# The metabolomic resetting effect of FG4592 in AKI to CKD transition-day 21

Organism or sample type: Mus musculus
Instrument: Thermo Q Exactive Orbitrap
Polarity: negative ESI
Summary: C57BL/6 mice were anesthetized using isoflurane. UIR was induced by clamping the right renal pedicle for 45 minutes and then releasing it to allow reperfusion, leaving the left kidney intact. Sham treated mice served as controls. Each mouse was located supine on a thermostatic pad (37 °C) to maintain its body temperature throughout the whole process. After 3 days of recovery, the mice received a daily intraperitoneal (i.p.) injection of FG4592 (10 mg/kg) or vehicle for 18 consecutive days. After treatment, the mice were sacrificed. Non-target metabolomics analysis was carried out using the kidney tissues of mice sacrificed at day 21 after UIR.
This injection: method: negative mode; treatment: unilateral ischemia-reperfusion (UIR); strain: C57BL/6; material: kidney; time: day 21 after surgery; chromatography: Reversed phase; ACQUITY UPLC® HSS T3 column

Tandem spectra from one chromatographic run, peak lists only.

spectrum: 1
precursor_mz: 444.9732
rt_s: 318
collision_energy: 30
mz: [284.0721,283.0689,151.0249,116.9056]
height: [0.061,1.000,0.593,0.463]

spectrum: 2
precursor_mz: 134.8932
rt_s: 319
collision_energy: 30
mz: [134.8934,92.0239]
height: [0.717,1.000]

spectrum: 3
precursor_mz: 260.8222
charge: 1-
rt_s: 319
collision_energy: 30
mz: [260.8216,135.8930,134.8933]
height: [0.040,0.066,1.000]

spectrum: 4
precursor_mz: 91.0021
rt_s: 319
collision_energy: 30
mz: [57.9114]
height: [1.000]

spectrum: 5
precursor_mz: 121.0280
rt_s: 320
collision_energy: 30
mz: [121.0281,94.0283,66.0332]
height: [1.000,0.389,0.017]

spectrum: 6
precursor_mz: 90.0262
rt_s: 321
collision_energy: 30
mz: [90.0261,87.0073,71.0123,59.0123]
height: [1.000,0.172,0.318,0.239]

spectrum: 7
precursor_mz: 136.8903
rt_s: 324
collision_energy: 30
mz: [136.8904,108.0440,94.0281,93.0440,93.0330,92.0490,92.0236]
height: [0.939,0.049,0.065,0.133,1.000,0.069,0.044]

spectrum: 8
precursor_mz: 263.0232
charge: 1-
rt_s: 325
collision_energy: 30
mz: [263.0237,232.9997,201.0094,184.0690,183.0655,147.0664,147.0471,123.0441,115.9193,99.9243,79.9558]
height: [0.736,0.103,0.101,0.076,1.000,0.229,0.045,0.193,0.582,0.045,0.142]

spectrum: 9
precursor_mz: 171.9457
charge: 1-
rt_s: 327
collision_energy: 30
mz: [171.9460,154.9460,144.0439,130.0857,128.0701,127.0747,115.9193,111.0797,99.9242,85.0275,74.0230]
height: [0.955,0.534,0.042,0.231,0.052,0.069,1.000,0.054,0.379,0.127,0.061]

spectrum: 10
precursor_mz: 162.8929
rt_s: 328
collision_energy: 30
mz: [147.0439,72.0075]
height: [1.000,0.277]

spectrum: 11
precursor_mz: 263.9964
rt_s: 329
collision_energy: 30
mz: [232.9997,201.0089,184.0691,183.0657,147.0664,123.0439,116.9194,115.9193,99.9243,79.9557]
height: [0.193,0.169,0.058,0.285,0.351,0.058,0.075,1.000,0.043,0.183]

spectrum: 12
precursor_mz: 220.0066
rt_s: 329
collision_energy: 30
mz: [176.0742,173.0634,172.0606,148.0424,132.0478,129.0544,128.0703,116.0490,115.9193,99.9244,71.0124]
height: [0.304,0.044,0.856,0.259,0.065,0.072,1.000,0.068,0.084,0.161,0.140]

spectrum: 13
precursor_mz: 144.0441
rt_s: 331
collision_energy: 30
mz: [144.0443,115.9194,100.9244,99.9243,74.0230]
height: [0.396,0.041,0.118,1.000,0.044]

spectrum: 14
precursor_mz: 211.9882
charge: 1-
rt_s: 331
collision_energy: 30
mz: [163.8486,163.8320,131.9845,98.8906,96.0076,74.0229,66.9508,66.0874,54.0416]
height: [0.061,0.057,0.719,0.062,1.000,0.097,0.066,0.049,0.049]

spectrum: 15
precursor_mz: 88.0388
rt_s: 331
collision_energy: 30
mz: [88.0388,71.0121,59.0123]
height: [1.000,0.393,0.294]

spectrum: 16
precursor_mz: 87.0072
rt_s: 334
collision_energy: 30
mz: [87.0072,69.9239,59.9835,59.0120]
height: [1.000,0.021,0.026,0.047]

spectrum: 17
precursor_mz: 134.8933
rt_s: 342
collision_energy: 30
mz: [134.8933,92.0238]
height: [1.000,0.980]

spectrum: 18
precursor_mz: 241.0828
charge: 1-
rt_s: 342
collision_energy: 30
mz: [241.0846,197.1296,181.0981,162.0183,160.0389,151.0502,126.0548,125.0343,102.8580,59.0837]
height: [0.686,0.581,0.115,1.000,0.143,0.360,0.084,0.598,0.075,0.059]

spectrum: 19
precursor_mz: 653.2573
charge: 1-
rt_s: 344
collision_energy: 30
mz: [236.0927,165.0740,164.0706,101.0230]
height: [0.135,0.069,1.000,0.113]

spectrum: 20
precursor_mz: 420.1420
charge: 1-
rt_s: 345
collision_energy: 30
mz: [179.0537,178.0500,134.0598]
height: [0.050,1.000,0.148]

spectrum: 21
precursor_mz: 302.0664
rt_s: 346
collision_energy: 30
mz: [168.8114,150.5005,137.2555,136.5277,106.5362,100.4962,98.8301,92.6756,81.3164,80.1965,50.3343]
height: [0.852,0.816,0.820,0.834,0.699,0.810,1.000,0.785,0.853,0.653,0.738]

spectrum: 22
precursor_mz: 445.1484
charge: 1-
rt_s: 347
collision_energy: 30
mz: [179.0539,178.0501,134.0598]
height: [0.053,1.000,0.150]

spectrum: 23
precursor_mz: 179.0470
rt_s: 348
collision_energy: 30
mz: [135.0632,134.0598]
height: [0.184,1.000]

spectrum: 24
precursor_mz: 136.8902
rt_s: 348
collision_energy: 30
mz: [136.8904,108.0440,94.0282,93.0440,93.0330,92.0490]
height: [0.874,0.081,0.068,0.174,1.000,0.073]

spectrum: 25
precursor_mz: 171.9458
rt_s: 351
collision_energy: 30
mz: [171.9459,154.9461,130.0860,127.0747,115.9193,111.0799,99.9243,88.0384]
height: [0.975,0.175,0.645,0.044,1.000,0.097,0.407,0.095]

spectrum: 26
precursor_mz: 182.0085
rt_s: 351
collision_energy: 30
mz: [139.0584,138.0547,108.0440]
height: [0.041,1.000,0.116]

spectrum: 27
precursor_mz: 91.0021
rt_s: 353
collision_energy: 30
mz: [65.8964]
height: [1.000]

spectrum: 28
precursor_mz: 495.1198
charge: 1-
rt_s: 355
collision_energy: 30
mz: [348.0880,330.0768,314.1008,296.0894,252.0994,239.0668,227.0674,210.0878,192.9303,188.0553,185.8457,177.0326,170.0450,167.0450,160.0065,153.0659,143.0450,128.0337]
height: [1.000,0.065,0.450,0.798,0.082,0.253,0.194,0.159,0.049,0.066,0.043,0.088,0.074,0.060,0.504,0.060,0.691,0.291]

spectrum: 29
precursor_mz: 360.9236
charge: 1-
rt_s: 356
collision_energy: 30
mz: [222.0631,198.2138,175.0236,157.8671,113.0227,85.0277,62.0298]
height: [0.091,0.092,0.451,0.091,1.000,0.135,0.085]

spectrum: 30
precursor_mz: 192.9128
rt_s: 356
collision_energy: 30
mz: [192.9118,178.0266,177.0147,156.9356,149.0595,147.0291,134.0363,129.0181,114.9249,103.0022,90.9321,74.0229]
height: [0.323,0.236,0.065,1.000,0.058,0.150,0.185,0.084,0.214,0.043,0.333,0.044]

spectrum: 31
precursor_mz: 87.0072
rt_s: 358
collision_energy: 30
mz: [87.0072,64.0551,59.0121,58.9944]
height: [1.000,0.018,0.057,0.021]

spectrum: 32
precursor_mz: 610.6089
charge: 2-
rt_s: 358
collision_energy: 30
mz: [806.3122,779.4529,686.1379,468.8937,426.0222,409.0159,408.0119,385.0550,346.0562,339.0788,328.0455,272.9580,176.9347,158.9239,140.0419,134.0457,96.9680,92.6711]
height: [0.064,0.060,0.100,0.059,0.247,0.067,0.878,0.069,1.000,0.389,0.376,0.265,0.064,0.289,0.061,0.331,0.409,0.080]

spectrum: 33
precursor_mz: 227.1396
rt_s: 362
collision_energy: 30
mz: [227.1411,184.0618,183.1380,181.0716,158.9774,144.0579,130.9813,126.0002,115.9185,114.0546,112.0750,102.0005,82.0644,78.0603]
height: [1.000,0.053,0.111,0.362,0.127,0.052,0.058,0.349,0.047,0.850,0.058,0.048,0.069,0.052]

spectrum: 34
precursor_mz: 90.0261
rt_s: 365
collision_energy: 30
mz: [90.0262,87.0071,71.0122,59.0120]
height: [1.000,0.268,0.237,0.197]

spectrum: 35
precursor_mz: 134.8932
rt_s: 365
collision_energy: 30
mz: [134.8933,92.0239]
height: [0.804,1.000]

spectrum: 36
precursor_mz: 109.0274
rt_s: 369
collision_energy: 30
mz: [109.0282,67.0286,66.0859,66.0334]
height: [1.000,0.011,0.012,0.205]

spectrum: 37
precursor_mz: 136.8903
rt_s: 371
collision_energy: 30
mz: [136.8905,94.0282,93.0442,93.0330,92.0488]
height: [0.801,0.067,0.151,1.000,0.060]

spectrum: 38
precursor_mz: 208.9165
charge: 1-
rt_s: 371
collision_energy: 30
mz: [133.9904,128.0161,120.8996,87.0072,80.9635,69.9789,66.0331]
height: [0.071,0.117,0.387,1.000,0.948,0.045,0.078]

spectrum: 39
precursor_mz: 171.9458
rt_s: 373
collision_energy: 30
mz: [171.9460,154.9465,130.0860,116.9192,115.9193,111.0798,99.9242,74.0232]
height: [0.881,0.206,0.228,0.101,1.000,0.089,0.410,0.116]

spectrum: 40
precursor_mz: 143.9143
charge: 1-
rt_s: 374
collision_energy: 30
mz: [143.9143,100.9244,99.9243]
height: [0.186,0.088,1.000]

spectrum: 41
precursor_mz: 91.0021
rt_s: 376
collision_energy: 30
mz: [61.0270]
height: [1.000]

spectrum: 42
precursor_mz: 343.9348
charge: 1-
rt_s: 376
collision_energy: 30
mz: [166.0171,126.0022,124.0060,80.9636]
height: [0.062,0.048,1.000,0.055]

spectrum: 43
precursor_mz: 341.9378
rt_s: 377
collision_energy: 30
mz: [166.0170,124.0060,80.9635]
height: [0.069,1.000,0.051]

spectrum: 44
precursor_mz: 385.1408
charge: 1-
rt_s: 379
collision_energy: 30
mz: [192.0658,74.0231]
height: [0.458,1.000]

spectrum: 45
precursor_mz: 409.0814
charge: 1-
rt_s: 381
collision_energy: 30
mz: [409.0816,330.1284,329.1245,167.0706,79.9556]
height: [1.000,0.027,0.487,0.022,0.081]

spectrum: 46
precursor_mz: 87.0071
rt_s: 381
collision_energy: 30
mz: [87.0073,70.2669,66.2947,59.0120]
height: [1.000,0.021,0.021,0.097]

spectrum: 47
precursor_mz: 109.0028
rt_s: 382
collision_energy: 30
mz: [109.0026,72.8794,67.0283,66.0333]
height: [0.420,0.061,0.095,1.000]

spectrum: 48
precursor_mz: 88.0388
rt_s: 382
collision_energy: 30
mz: [88.0388,71.0122,59.0123]
height: [1.000,0.240,0.218]

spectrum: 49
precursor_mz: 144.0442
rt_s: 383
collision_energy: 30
mz: [144.0442,101.0594,100.9244,100.0753,99.9243]
height: [0.314,0.041,0.120,0.046,1.000]

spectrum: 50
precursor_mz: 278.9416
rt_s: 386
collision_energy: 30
mz: [254.1605,175.0575,131.0336,125.0227,124.0057,115.0384,99.0069,87.0435,61.9865]
height: [0.041,0.061,1.000,0.062,0.191,0.164,0.044,0.284,0.076]

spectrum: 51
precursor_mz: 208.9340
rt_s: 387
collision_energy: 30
mz: [172.9570,124.0386,89.0224,52.9305]
height: [0.814,1.000,0.565,0.440]

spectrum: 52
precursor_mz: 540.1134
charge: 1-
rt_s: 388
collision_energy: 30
mz: [386.3029,198.8436,164.0343,134.0233]
height: [0.100,0.104,1.000,0.472]

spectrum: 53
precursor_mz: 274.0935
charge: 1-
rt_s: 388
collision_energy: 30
mz: [274.0947,255.8784,195.0655,178.9017,177.9021,127.0499,117.9270,116.9266,101.0415,89.0229]
height: [0.638,0.043,0.070,0.069,0.810,0.436,0.069,0.245,0.042,1.000]

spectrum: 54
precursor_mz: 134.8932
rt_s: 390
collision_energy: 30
mz: [134.8934,92.0239]
height: [0.953,1.000]

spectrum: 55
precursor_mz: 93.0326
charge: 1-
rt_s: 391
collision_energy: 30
mz: [93.0330,66.0329,65.9965,65.0125,56.0035]
height: [1.000,0.016,0.018,0.079,0.014]

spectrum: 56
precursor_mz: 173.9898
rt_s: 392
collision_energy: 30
mz: [173.9937,146.9600,94.0364,93.0330,79.9558]
height: [0.280,0.060,0.161,1.000,0.150]

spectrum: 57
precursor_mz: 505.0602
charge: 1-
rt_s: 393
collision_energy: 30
mz: [172.9904,93.0329]
height: [1.000,0.064]

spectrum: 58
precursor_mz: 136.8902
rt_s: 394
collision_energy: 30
mz: [136.8904,109.0029,108.0438,94.0281,93.0442,93.0330,92.0488]
height: [0.833,0.115,0.046,0.086,0.146,1.000,0.049]

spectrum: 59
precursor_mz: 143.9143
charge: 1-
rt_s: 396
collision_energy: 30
mz: [143.9143,100.9244,100.0752,99.9242,74.0230]
height: [0.204,0.076,0.047,1.000,0.041]

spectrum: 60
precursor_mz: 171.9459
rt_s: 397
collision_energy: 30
mz: [171.9460,115.9193,99.9244,93.0331,79.9558,74.0232]
height: [0.158,0.170,0.072,1.000,0.159,0.046]

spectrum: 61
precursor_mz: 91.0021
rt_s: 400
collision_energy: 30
mz: [67.9734,50.9857]
height: [1.000,0.787]

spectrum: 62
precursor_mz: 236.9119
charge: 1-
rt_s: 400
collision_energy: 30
mz: [126.9519,121.0291,120.8995,87.0071,61.9865]
height: [0.046,0.040,0.186,1.000,0.251]

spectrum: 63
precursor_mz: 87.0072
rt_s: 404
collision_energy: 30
mz: [87.0072,59.0120,55.9926]
height: [1.000,0.104,0.016]

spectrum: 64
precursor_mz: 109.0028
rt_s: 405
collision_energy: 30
mz: [109.0029,67.0284,66.0333,54.0349]
height: [0.623,0.062,1.000,0.060]

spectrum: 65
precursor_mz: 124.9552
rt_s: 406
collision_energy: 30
mz: [122.0234,98.0233,98.0055,97.0279,96.0440,95.0317,94.0282,82.0280,81.0442,81.0330,80.0491,69.0330,66.0332]
height: [0.046,0.060,0.060,0.047,0.213,0.143,1.000,0.057,0.052,0.234,0.040,0.045,0.173]

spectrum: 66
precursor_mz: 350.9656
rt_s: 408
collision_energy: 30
mz: [350.9658,321.9171,320.9182,319.9166]
height: [0.669,1.000,0.586,0.569]

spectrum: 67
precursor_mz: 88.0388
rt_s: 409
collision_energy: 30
mz: [88.0388,71.0123,59.0122]
height: [1.000,0.210,0.189]

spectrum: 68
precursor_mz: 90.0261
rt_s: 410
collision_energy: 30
mz: [90.0262,87.0073,71.0122,59.0124]
height: [1.000,0.140,0.285,0.200]

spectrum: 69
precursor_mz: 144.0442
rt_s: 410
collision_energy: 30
mz: [144.0442,127.0389,115.9191,102.0546,101.0591,100.9243,100.0752,100.0388,99.9243,74.0231,71.0121,57.0328]
height: [0.648,0.045,0.078,0.042,0.070,0.143,0.080,0.041,1.000,0.081,0.045,0.042]

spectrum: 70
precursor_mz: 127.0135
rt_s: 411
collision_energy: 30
mz: [127.0135,110.8697,110.0060,103.0882,98.0232,93.9198,84.0438,83.0484,82.0283,56.9788]
height: [1.000,0.081,0.071,0.086,0.083,0.076,0.352,0.344,0.648,0.084]

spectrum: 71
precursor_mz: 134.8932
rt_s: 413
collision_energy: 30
mz: [134.8934,92.0239]
height: [0.950,1.000]

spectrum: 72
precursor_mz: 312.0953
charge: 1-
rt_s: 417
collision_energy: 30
mz: [176.0008,134.0459,124.0060]
height: [0.042,1.000,0.437]

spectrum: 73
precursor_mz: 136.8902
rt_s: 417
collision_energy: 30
mz: [136.8903,109.0028,108.0438,99.9240,94.0281,93.0439,93.0330,92.0487]
height: [0.981,0.181,0.052,0.040,0.084,0.138,1.000,0.041]

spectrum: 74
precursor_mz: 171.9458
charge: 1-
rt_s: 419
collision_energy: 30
mz: [171.9460,154.9463,130.0862,127.0748,116.9193,115.9193,111.0796,99.9243,93.0327,74.0232]
height: [0.912,0.222,0.151,0.042,0.087,1.000,0.089,0.438,0.074,0.431]
